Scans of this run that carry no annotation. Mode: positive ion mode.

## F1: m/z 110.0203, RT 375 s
- 89.507[322]
- 98.513[999]
- 99.946[175]
- 101.338[72]

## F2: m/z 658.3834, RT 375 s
- 177.109[23]
- 189.042[28]
- 277.092[26]
- 561.397[999]
- 562.399[328]
- 563.399[43]
- 577.371[58]

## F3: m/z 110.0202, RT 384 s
- 87.004[718]
- 88.002[999]
- 99.947[468]

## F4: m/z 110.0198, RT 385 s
- 86.502[48]
- 97.517[178]
- 98.512[999]
- 99.946[213]
- 101.155[112]

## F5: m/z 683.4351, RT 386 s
- 218.091[16]
- 235.152[14]
- 259.116[15]
- 323.150[15]
- 335.217[15]
- 359.195[16]
- 383.181[17]
- 597.316[31]
- 598.333[26]
- 683.433[999]

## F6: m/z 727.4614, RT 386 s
- 171.105[18]
- 199.097[19]
- 209.076[19]
- 243.125[33]
- 436.218[27]
- 641.349[56]
- 642.353[19]
- 656.378[27]
- 684.372[20]
- 727.460[999]

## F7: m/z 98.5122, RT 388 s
- 87.006[375]
- 89.181[47]
- 89.508[210]
- 96.009[163]
- 98.514[999]

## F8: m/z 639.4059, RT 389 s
- 111.044[61]
- 171.082[75]
- 199.094[107]
- 311.267[56]
- 324.325[56]
- 426.136[58]
- 486.362[50]
- 553.479[48]
- 637.338[49]
- 639.403[999]

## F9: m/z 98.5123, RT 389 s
- 87.003[322]
- 90.946[216]
- 98.511[999]

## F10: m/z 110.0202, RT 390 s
- 89.975[232]
- 97.931[999]

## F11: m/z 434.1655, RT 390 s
- 177.116[90]
- 331.192[999]
- 332.191[230]
- 349.200[117]
- 372.220[129]
- 373.214[138]
- 397.122[98]
- 399.268[94]
- 411.152[208]
- 412.159[232]

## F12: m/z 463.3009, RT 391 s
- 85.095[37]
- 133.086[45]
- 136.049[54]
- 161.006[34]
- 262.033[33]
- 271.203[36]
- 283.175[33]
- 426.306[39]
- 439.207[35]
- 463.304[999]

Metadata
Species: Homo sapiens
Acquired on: maXis
Study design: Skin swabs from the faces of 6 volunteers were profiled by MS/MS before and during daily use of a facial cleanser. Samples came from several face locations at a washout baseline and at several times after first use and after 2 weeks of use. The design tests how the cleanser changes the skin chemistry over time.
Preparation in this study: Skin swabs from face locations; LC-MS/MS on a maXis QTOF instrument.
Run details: treatment: Colgate facial cleanser; material: facial skin swab; time: day 14, 84 hours after use
Dataset: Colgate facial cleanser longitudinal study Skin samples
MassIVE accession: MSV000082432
